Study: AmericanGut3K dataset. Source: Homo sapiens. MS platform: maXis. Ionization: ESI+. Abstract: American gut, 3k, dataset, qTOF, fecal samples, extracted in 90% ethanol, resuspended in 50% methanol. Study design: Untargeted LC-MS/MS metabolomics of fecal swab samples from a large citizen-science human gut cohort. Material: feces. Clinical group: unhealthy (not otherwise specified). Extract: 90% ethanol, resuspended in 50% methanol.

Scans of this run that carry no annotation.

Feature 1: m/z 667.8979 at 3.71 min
strong (> 25 %): 89.0588 / 133.0853 / 177.1115 / 665.4222 / 665.9240 / 667.8948. weak (≤ 25 %): 80.0547 / 87.0427 / 131.0686 / 134.0892 / 155.0997 / 166.0889 / 175.0951 / 210.1176 / 221.1383 / 232.1251 / 254.1406 / 276.1629 / 351.1559 / 411.6532 / 547.3663 / 593.3312 / 656.9138 / 657.4023 / 659.3832 / 659.8832 / 660.3871 / 665.2999.

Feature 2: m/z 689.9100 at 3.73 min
strong (> 25 %): 89.0590 / 133.0874 / 681.3917 / 687.4395 / 687.9366 / 689.9093. weak (≤ 25 %): 87.0453 / 113.0676 / 144.0753 / 166.0921 / 175.0973 / 177.1114 / 265.1667 / 283.1784 / 309.6702 / 324.0625 / 397.2334 / 408.2437 / 549.7308 / 569.2318 / 585.8909 / 594.3450 / 657.4083 / 678.9160 / 679.4238 / 679.9067 / 681.9151 / 688.4074.

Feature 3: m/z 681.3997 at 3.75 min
strong (> 25 %): 89.0599 / 133.0842 / 177.1134 / 232.1289 / 243.1532 / 679.4125. weak (≤ 25 %): 91.0159 / 102.0683 / 134.0884 / 166.0930 / 188.1047 / 210.1164 / 254.1439 / 274.1782 / 295.6852 / 353.2110 / 459.2930 / 474.3086 / 484.2792 / 495.2346 / 590.3697 / 634.4294 / 638.3866 / 663.3332 / 665.2069 / 670.8983 / 678.3510 / 678.9241.

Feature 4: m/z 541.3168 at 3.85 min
strong (> 25 %): 89.0585 / 133.0855 / 215.1274. weak (≤ 25 %): 90.0630 / 144.0782 / 166.0903 / 177.1106 / 188.1033 / 197.1155 / 210.1183 / 216.1363 / 217.1337 / 221.1376 / 232.1303 / 241.1498 / 251.0781 / 259.1520 / 303.1805 / 309.1805 / 338.8532 / 391.2375 / 473.7472 / 523.3082 / 524.3176 / 535.3139 / 539.2760 / 539.3242 / 541.3107.

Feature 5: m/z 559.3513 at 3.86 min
strong (> 25 %): 215.1281 / 559.3495. weak (≤ 25 %): 89.0587 / 117.0891 / 125.0925 / 133.0849 / 144.0757 / 177.1103 / 216.1284 / 232.1288 / 259.1537 / 303.1792 / 345.1884 / 347.1986 / 348.2076 / 375.1927 / 523.3114 / 524.3170 / 525.3135 / 530.6138 / 541.3193 / 542.3193 / 543.3201 / 557.3116 / 557.6463.

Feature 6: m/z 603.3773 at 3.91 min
strong (> 25 %): 215.1273. weak (≤ 25 %): 89.0579 / 133.0864 / 197.1170 / 216.1312 / 217.1320 / 241.1411 / 259.1526 / 303.1799 / 347.2021 / 419.2240 / 567.3401 / 585.3400 / 586.3525 / 603.3782.

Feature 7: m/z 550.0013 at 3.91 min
strong (> 25 %): 89.0586 / 133.0846 / 146.0943 / 177.1133 / 199.1289. weak (≤ 25 %): 87.0429 / 102.0675 / 111.0739 / 124.0827 / 130.0663 / 131.0692 / 144.0608 / 155.0992 / 164.1062 / 168.1065 / 175.0826 / 186.1100 / 188.1055 / 221.1171 / 221.1376 / 232.1365 / 257.1072 / 265.1540 / 268.9797 / 279.8380 / 327.1927 / 393.2106 / 407.3341.

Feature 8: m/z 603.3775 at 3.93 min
strong (> 25 %): 133.0852 / 215.1268 / 567.3382 / 585.3501 / 601.3392 / 603.3835. weak (≤ 25 %): 89.0599 / 102.0680 / 166.0758 / 177.1115 / 188.1055 / 197.1169 / 216.1302 / 232.1303 / 259.1521 / 260.1517 / 303.1801 / 304.1946 / 347.2062 / 349.1818 / 391.2228 / 419.2217 / 523.2979 / 568.3296 / 569.3571 / 595.3537 / 600.3555 / 601.6715.

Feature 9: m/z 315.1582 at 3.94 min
strong (> 25 %): 121.0641 / 133.0642 / 147.0801 / 149.0591. weak (≤ 25 %): 93.0686 / 105.0668 / 107.0476 / 120.0869 / 122.0648 / 124.0921 / 134.0667 / 135.0728 / 148.0843 / 150.0640 / 151.0761 / 157.1712 / 159.0792 / 165.0961 / 177.0893 / 225.0465 / 269.0135 / 272.0944 / 279.1355 / 297.1500 / 297.1845 / 298.1605 / 315.1541.

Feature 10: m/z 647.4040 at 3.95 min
strong (> 25 %): 215.1277 / 647.4037. weak (≤ 25 %): 89.0592 / 125.0968 / 133.0850 / 134.0872 / 197.1199 / 216.1294 / 259.1526 / 297.1516 / 303.1801 / 337.1409 / 347.2017 / 365.2136 / 391.2247 / 463.2523 / 611.3663 / 612.3639 / 629.3707 / 630.3830.

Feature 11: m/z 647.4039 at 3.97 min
strong (> 25 %): 215.1275 / 259.1522 / 303.1822. weak (≤ 25 %): 89.0577 / 115.0768 / 131.0686 / 133.0872 / 189.1068 / 195.1442 / 197.1194 / 210.0890 / 241.1449 / 253.1092 / 304.1899 / 317.1354 / 330.9507 / 391.2473 / 401.6856 / 425.2714 / 506.1775 / 611.3613 / 612.3738 / 613.3639 / 628.6780 / 629.3739 / 630.3698 / 645.3615 / 647.4035.

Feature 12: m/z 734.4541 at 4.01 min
strong (> 25 %): 215.1287 / 734.4567. weak (≤ 25 %): 89.0584 / 133.0878 / 171.1031 / 177.1073 / 197.1176 / 216.1297 / 241.1442 / 259.1525 / 303.1792 / 304.1876 / 347.2047 / 391.2270 / 699.4151 / 717.4326 / 718.4211.

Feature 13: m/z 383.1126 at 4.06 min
strong (> 25 %): 383.1125. weak (≤ 25 %): 79.0548 / 85.0280 / 97.0973 / 100.0890 / 103.0527 / 107.0394 / 121.0269 / 123.0693 / 145.0317 / 160.0609 / 177.0516 / 182.0496 / 187.1478 / 201.0556 / 215.1263 / 219.0704 / 220.0565 / 251.0586 / 294.0919 / 326.0701 / 331.6573 / 337.1012 / 350.1735 / 359.1783 / 368.0876 / 368.1411 / 381.2184.

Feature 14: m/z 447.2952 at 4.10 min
strong (> 25 %): 447.2933. weak (≤ 25 %): 89.0609 / 109.0965 / 133.0845 / 141.0949 / 149.0198 / 157.0653 / 162.1307 / 163.1033 / 193.0450 / 215.1357 / 237.0747 / 331.1064 / 335.6825 / 346.1413 / 351.1980 / 383.0979 / 403.1029 / 426.4664 / 427.7445 / 428.2486 / 428.3147 / 429.1115 / 429.3101 / 430.1568 / 430.1941 / 430.3289 / 438.8491.

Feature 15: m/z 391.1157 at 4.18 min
strong (> 25 %): 83.0881 / 85.0271 / 86.0938 / 87.0427 / 107.0689 / 110.0590 / 147.0831 / 159.1159 / 160.0960 / 189.1643 / 193.1919 / 200.1546 / 208.1437 / 224.0602 / 261.0839 / 276.0464 / 291.1115 / 328.8872 / 333.0822 / 338.1971 / 340.1671 / 341.1690 / 358.2589 / 373.2293 / 373.9721 / 381.0861 / 389.2444 / 389.2721.

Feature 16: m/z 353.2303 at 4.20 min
strong (> 25 %): 353.2289. weak (≤ 25 %): 83.0515 / 90.8794 / 109.1057 / 111.0809 / 113.1313 / 119.0914 / 129.0699 / 134.0750 / 175.1123 / 185.0016 / 185.0256 / 188.0088 / 195.1197 / 215.1482 / 258.0462 / 274.1169 / 286.1383 / 287.1185 / 293.1327 / 300.1726 / 305.1227 / 309.0801 / 309.2321 / 338.2087 / 340.4153 / 350.1641 / 351.2111.

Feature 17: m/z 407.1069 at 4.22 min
strong (> 25 %): 106.0283 / 124.0384. weak (≤ 25 %): 78.0336 / 107.0306 / 125.0411 / 229.0633 / 407.1064.

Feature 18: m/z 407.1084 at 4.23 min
strong (> 25 %): 106.0282 / 124.0390. weak (≤ 25 %): 125.0426 / 185.0703 / 229.0674 / 407.1074.

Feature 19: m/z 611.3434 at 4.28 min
strong (> 25 %): 150.0920 / 168.1024 / 293.1853 / 611.3478. weak (≤ 25 %): 89.0610 / 126.0860 / 133.0979 / 139.0736 / 161.0777 / 199.1309 / 210.1212 / 216.1021 / 222.0759 / 258.1967 / 275.1769 / 277.1498 / 294.1885 / 317.7193 / 345.1519 / 360.7242 / 369.1905 / 404.9774 / 543.0886 / 554.7589 / 573.8141 / 575.3272 / 609.3196 / 609.3701.

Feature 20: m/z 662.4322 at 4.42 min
strong (> 25 %): 143.1060 / 662.4355. weak (≤ 25 %): 81.0518 / 89.0585 / 99.9850 / 107.0725 / 133.0862 / 134.0869 / 144.1076 / 177.1126 / 265.0143 / 265.0649 / 276.1618 / 309.2075 / 322.1274 / 354.9800 / 363.2469 / 402.2083 / 429.1333 / 495.1137 / 531.7065 / 592.8408 / 645.4100 / 646.4276 / 659.2372 / 659.3506 / 660.3818 / 660.8794.

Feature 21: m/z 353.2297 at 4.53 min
strong (> 25 %): 353.2249. weak (≤ 25 %): 95.0491 / 146.1021 / 147.0784 / 174.0902 / 177.0557 / 193.1274 / 195.1200 / 233.1065 / 235.1212 / 251.0611 / 280.2380 / 311.1123 / 313.1035 / 317.1949 / 327.1302 / 334.2115 / 335.2195 / 340.1592 / 351.2102.

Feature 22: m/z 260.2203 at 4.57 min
strong (> 25 %): 198.1849 / 260.2191. weak (≤ 25 %): 125.0950 / 125.9653 / 134.9806 / 145.0836 / 156.1374 / 156.1748 / 198.1378 / 199.0721 / 199.1895 / 200.1982 / 218.2111 / 219.2136 / 239.0235 / 243.1322.

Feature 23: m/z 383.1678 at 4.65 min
strong (> 25 %): 381.1877 / 383.1694. weak (≤ 25 %): 79.0534 / 87.0424 / 88.0468 / 93.0864 / 119.0840 / 121.0181 / 121.1018 / 137.0965 / 157.0757 / 177.0165 / 177.0538 / 187.1511 / 198.1609 / 201.1403 / 203.1006 / 237.1442 / 251.1270 / 255.1607 / 261.0758 / 261.1537 / 301.1092 / 319.2058 / 321.1678 / 323.1409 / 331.0199 / 380.1860.

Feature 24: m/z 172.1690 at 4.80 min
strong (> 25 %): 172.1714. weak (≤ 25 %): 88.0746 / 116.1015 / 130.1233 / 142.1599 / 149.9504 / 154.1591 / 164.1169 / 167.9534.

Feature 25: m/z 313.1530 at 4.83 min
strong (> 25 %): 121.0650 / 147.0779 / 149.0591. weak (≤ 25 %): 83.0458 / 91.0541 / 93.0687 / 97.0984 / 98.9777 / 105.0729 / 107.0498 / 108.0512 / 111.0805 / 117.0718 / 122.0671 / 131.0887 / 135.1174 / 147.0427 / 150.0578 / 179.1385 / 183.1038 / 225.0582 / 253.0902 / 254.1704 / 261.2237 / 265.1108 / 295.1315 / 295.2570 / 311.2719.

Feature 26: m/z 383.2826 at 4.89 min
strong (> 25 %): 171.1378. weak (≤ 25 %): 172.1412 / 365.2539 / 366.2527.

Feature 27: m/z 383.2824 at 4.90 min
strong (> 25 %): 171.1378. weak (≤ 25 %): 172.1420 / 365.2522 / 366.2533.

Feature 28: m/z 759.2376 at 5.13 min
strong (> 25 %): 177.0545 / 285.1112 / 369.1331 / 370.1349 / 391.1145. weak (≤ 25 %): 111.0711 / 133.0875 / 145.0265 / 148.0974 / 161.0582 / 163.0420 / 171.1403 / 175.0741 / 177.1153 / 199.1353 / 215.1235 / 219.0626 / 225.1043 / 245.0722 / 253.0827 / 254.0897 / 298.9275 / 392.1171 / 410.1348 / 413.1821 / 577.3754 / 621.3858 / 659.3993.

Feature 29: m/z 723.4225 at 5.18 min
strong (> 25 %): 411.2504. weak (≤ 25 %): 89.0601 / 93.0716 / 373.2714 / 412.2198 / 412.2567 / 413.2635 / 423.2006 / 429.2635 / 437.1957 / 445.2422 / 470.2591 / 488.2780 / 508.6920 / 591.3416 / 663.2783 / 721.3163 / 721.4305.

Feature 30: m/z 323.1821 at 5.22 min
strong (> 25 %): 323.1845. weak (≤ 25 %): 107.0838 / 109.0627 / 123.1129 / 133.0486 / 149.0968 / 154.1246 / 155.0316 / 161.0921 / 171.1399 / 185.1495 / 197.1292 / 209.0487 / 209.1510 / 237.2290 / 263.1651 / 265.1742 / 277.1131 / 277.1487.

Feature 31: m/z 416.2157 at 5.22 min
strong (> 25 %): 119.0844. weak (≤ 25 %): 99.0423 / 103.0515 / 107.0821 / 120.0877 / 135.0811 / 136.0851 / 147.1264 / 203.1754 / 333.2420 / 341.2090.

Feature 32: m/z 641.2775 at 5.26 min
strong (> 25 %): 199.1464 / 641.2804. weak (≤ 25 %): 89.0538 / 132.0891 / 143.0906 / 155.0165 / 157.1029 / 167.1171 / 259.1652 / 313.2755 / 323.2616 / 341.1699 / 377.1426 / 419.2351 / 461.2276 / 487.1714 / 521.2354 / 521.2741 / 525.3118 / 533.4759 / 580.2874 / 581.2573 / 582.2775 / 623.2949 / 637.6707 / 637.9008 / 639.2739 / 639.3163.

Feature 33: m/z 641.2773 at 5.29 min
strong (> 25 %): 579.2780 / 581.2620 / 639.2964 / 641.2768. weak (≤ 25 %): 113.1012 / 143.0832 / 144.0769 / 145.0934 / 185.1438 / 199.1507 / 200.1445 / 239.1511 / 257.1869 / 259.1679 / 300.8572 / 309.2156 / 313.2630 / 332.2057 / 375.2824 / 383.2659 / 401.1906 / 461.2193 / 462.2209 / 519.2498 / 521.2378 / 521.2777 / 582.2530 / 639.1520.

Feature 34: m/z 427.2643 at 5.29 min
strong (> 25 %): 285.2425 / 286.2482. weak (≤ 25 %): 87.0408 / 103.0508 / 111.1145 / 123.1194 / 135.1184 / 143.0815 / 187.1484 / 208.1630 / 233.1409 / 239.0462 / 247.1787 / 249.1811 / 254.2445 / 302.2141 / 311.1461 / 323.2625 / 357.1579 / 359.0202 / 365.2147 / 367.2140 / 369.2270 / 408.2444 / 409.2604 / 423.1667 / 424.1649 / 425.1982.

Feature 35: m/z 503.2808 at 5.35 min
strong (> 25 %): 503.2850. weak (≤ 25 %): 89.0599 / 107.0863 / 119.0895 / 124.0831 / 151.0766 / 153.0879 / 165.0894 / 199.1455 / 201.1623 / 221.2513 / 247.1608 / 248.1762 / 257.1273 / 307.2341 / 349.1925 / 353.1859 / 353.2602 / 364.1680 / 367.1998 / 395.0148 / 440.1562 / 456.3419 / 461.9288 / 487.2722 / 501.2409 / 501.2973 / 501.3349.

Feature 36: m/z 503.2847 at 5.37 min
strong (> 25 %): 501.3056 / 503.2825. weak (≤ 25 %): 133.0871 / 135.1207 / 145.1000 / 151.0758 / 159.0862 / 165.1233 / 187.1521 / 221.1271 / 237.1352 / 243.1419 / 247.1731 / 284.9895 / 288.6859 / 307.1866 / 321.2331 / 323.2355 / 325.2481 / 365.2001 / 405.3116 / 427.2413 / 441.2399 / 457.2684 / 484.3384 / 485.2536 / 486.3422 / 487.2410.

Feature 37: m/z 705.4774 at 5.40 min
strong (> 25 %): 355.2632 / 357.2780 / 373.2734. weak (≤ 25 %): 135.1194 / 147.1231 / 149.1377 / 171.1193 / 171.1354 / 199.1230 / 199.1442 / 221.1528 / 228.1842 / 229.1948 / 231.1733 / 241.2010 / 261.1838 / 285.1916 / 313.6826 / 337.2510 / 339.2603 / 346.2506 / 347.2711 / 356.2618 / 358.2802 / 371.1665 / 374.2776 / 375.2875 / 703.4297.

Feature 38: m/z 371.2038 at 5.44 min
strong (> 25 %): 371.2041. weak (≤ 25 %): 131.0906 / 133.1017 / 137.0609 / 145.0287 / 146.0363 / 151.0714 / 159.1168 / 161.0579 / 173.1358 / 175.0698 / 175.1525 / 177.0549 / 178.0597 / 199.1567 / 219.0659 / 245.0824 / 248.1763 / 253.0847 / 260.1049 / 273.2260 / 285.1084 / 286.1100 / 337.2527 / 341.1782 / 346.2137 / 355.2655 / 369.1301.

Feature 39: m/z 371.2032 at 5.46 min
strong (> 25 %): 177.0537 / 371.2034. weak (≤ 25 %): 97.0533 / 145.0278 / 146.0269 / 149.0593 / 151.0399 / 151.0715 / 161.0612 / 176.0805 / 178.0549 / 194.0591 / 203.0783 / 211.1479 / 219.0645 / 232.0826 / 245.0745 / 261.2159 / 285.1110 / 286.1113 / 295.2257 / 299.0881 / 301.2443 / 319.2367 / 369.0780 / 369.1362 / 369.2044 / 369.2622.

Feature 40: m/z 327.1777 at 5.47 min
strong (> 25 %): 327.1790. weak (≤ 25 %): 91.0551 / 105.0680 / 107.0851 / 109.1001 / 123.1145 / 128.1039 / 131.0868 / 160.0159 / 171.0082 / 179.0744 / 181.0744 / 185.0237 / 187.1414 / 195.0407 / 199.0424 / 200.0419 / 207.1653 / 241.2176 / 244.0719 / 268.1962 / 269.2083 / 303.1542 / 314.1901 / 314.6988 / 317.0327 / 325.1733 / 325.2061.

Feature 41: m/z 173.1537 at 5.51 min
strong (> 25 %): 173.1550. weak (≤ 25 %): 75.0453 / 85.0994 / 87.0354 / 89.0604 / 95.0832 / 101.0579 / 103.0710 / 104.0767 / 131.1041 / 132.0046 / 145.0727 / 153.1219 / 155.9761.

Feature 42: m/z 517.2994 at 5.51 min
strong (> 25 %): 517.3015. weak (≤ 25 %): 81.0706 / 98.8745 / 104.0826 / 119.0848 / 131.0893 / 147.1152 / 149.1277 / 155.1215 / 155.1467 / 157.1040 / 187.1499 / 228.1663 / 236.1577 / 239.1437 / 264.2622 / 277.2212 / 297.1197 / 324.7801 / 335.2188 / 342.7093 / 377.2330 / 381.2247 / 399.2114 / 440.2546 / 457.3292 / 462.3245 / 515.3229.

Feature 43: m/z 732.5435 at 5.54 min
strong (> 25 %): 133.0870 / 401.1813 / 417.2513 / 721.4214 / 732.5504. weak (≤ 25 %): 99.0772 / 134.1033 / 143.0972 / 161.1402 / 169.0987 / 171.1354 / 174.0530 / 174.0691 / 175.1340 / 226.1711 / 233.1778 / 253.0930 / 272.8266 / 297.1872 / 315.1913 / 353.2228 / 608.3000 / 657.3281 / 674.8141 / 693.4025 / 712.3636 / 715.5188 / 724.9283.

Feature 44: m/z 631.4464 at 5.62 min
strong (> 25 %): 199.1694. weak (≤ 25 %): 89.0590 / 133.0852 / 200.1733 / 613.4158 / 614.4178 / 631.4472.

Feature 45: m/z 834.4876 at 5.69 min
strong (> 25 %): 737.5030 / 738.5070. weak (≤ 25 %): 133.0824 / 199.1697 / 462.2444 / 733.5598 / 734.5637 / 739.5063 / 740.5206 / 753.4767 / 759.5482.

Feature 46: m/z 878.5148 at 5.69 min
strong (> 25 %): 781.5270 / 782.5336. weak (≤ 25 %): 89.0603 / 109.1053 / 133.0868 / 199.1678 / 337.2163 / 386.9701 / 397.2308 / 455.2933 / 777.5745 / 781.4471 / 783.5297 / 784.5233 / 803.5738 / 817.3920.

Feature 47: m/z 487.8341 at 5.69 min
strong (> 25 %): 313.2737 / 314.2755 / 407.3366 / 419.1729 / 437.1837 / 442.1978 / 446.2845. weak (≤ 25 %): 89.0577 / 99.1187 / 112.9982 / 122.1063 / 126.0630 / 166.0870 / 177.1114 / 199.1258 / 199.1677 / 221.1374 / 309.8315 / 319.2221 / 359.1754 / 371.1974 / 401.1631 / 432.8206 / 437.1369 / 441.2866 / 446.7788 / 460.2102 / 485.2848.

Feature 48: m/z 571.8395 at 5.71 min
strong (> 25 %): 89.0583 / 133.0845 / 166.0897 / 177.1118 / 199.1699 / 520.8732 / 523.3420 / 523.8551 / 529.3961 / 531.8592 / 532.3610 / 534.3434 / 534.8448. weak (≤ 25 %): 85.1003 / 87.0471 / 155.0996 / 227.1759 / 227.2029 / 254.1396 / 257.2433 / 272.2058 / 287.1778 / 316.2255 / 329.2055 / 473.0943 / 521.8796 / 529.1545 / 532.8702.

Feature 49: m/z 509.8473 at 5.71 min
strong (> 25 %): 89.0593 / 177.1124 / 199.1687 / 429.3224 / 468.3014. weak (≤ 25 %): 80.9766 / 97.1021 / 133.0869 / 175.0997 / 186.1211 / 199.0916 / 273.1933 / 288.1778 / 289.1587 / 294.7014 / 329.2154 / 350.3050 / 373.2139 / 433.2010 / 456.2093 / 458.3247 / 462.1566 / 465.8278 / 468.8025 / 478.2221 / 501.8327 / 507.2596 / 508.2663.

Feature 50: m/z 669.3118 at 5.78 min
strong (> 25 %): 669.3137. weak (≤ 25 %): 89.0614 / 121.0981 / 133.0836 / 145.1033 / 157.0994 / 171.1153 / 177.1127 / 185.1341 / 199.0395 / 227.1795 / 228.1778 / 232.1297 / 353.2019 / 429.2278 / 547.2906 / 549.2679 / 551.2715 / 607.3199 / 609.2822 / 610.2865 / 611.3015 / 620.4060 / 622.3966 / 622.8903 / 666.3206 / 667.3265 / 667.3957.

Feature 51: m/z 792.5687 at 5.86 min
strong (> 25 %): 693.4785 / 694.4811 / 792.5756. weak (≤ 25 %): 89.0590 / 117.0903 / 131.0681 / 133.0844 / 135.1158 / 139.1498 / 177.1124 / 199.1313 / 213.1510 / 233.0761 / 451.2675 / 604.0825 / 612.3757 / 617.3226 / 673.3519 / 675.4617 / 676.4600 / 695.4761 / 715.5306 / 716.5908 / 751.9908 / 775.5300 / 789.4098 / 789.4404 / 790.5952.
